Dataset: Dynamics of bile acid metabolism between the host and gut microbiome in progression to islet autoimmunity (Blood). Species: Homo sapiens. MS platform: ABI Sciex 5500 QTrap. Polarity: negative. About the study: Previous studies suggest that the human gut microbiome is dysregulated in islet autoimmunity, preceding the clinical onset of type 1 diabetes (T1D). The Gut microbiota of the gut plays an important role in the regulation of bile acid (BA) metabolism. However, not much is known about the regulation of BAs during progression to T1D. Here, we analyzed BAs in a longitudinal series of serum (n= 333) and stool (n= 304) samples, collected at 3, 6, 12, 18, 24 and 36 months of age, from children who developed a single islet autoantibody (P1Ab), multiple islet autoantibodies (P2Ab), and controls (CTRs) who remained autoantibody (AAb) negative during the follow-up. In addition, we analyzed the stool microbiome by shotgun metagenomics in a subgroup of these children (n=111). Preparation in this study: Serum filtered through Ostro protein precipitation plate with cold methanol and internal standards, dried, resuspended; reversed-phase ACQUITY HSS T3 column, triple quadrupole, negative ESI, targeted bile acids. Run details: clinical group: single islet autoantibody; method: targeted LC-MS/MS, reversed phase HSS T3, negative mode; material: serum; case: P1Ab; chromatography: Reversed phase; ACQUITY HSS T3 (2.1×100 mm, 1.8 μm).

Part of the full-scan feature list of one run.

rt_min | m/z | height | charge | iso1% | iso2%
10.62 | 74.002 | 3.1e6 | - | - | -
11.19 | 343.200 | 1.1e2 | - | - | -
11.20 | 391.306 | 1.8e3 | - | - | -
11.22 | 347.100 | 5.9e1 | - | - | -
11.24 | 74.002 | 1.2e3 | - | - | -
11.42 | 74.002 | 6.2e2 | - | - | -
11.78 | 391.308 | 1.8e3 | - | - | -
11.78 | 391.307 | 1.5e3 | - | - | -
12.40 | 389.300 | 3.8e3 | - | - | -
13.44 | 395.301 | 4.7e4 | - | - | -
13.46 | 391.301 | 1.5e4 | - | - | -
13.89 | 395.302 | 6.3e4 | - | - | -
13.90 | 395.301 | 1.1e5 | - | - | -
13.92 | 391.302 | 4.0e3 | - | - | -
17.06 | 379.300 | 1.4e5 | - | - | -
17.88 | 375.300 | 6.5e3 | - | - | -
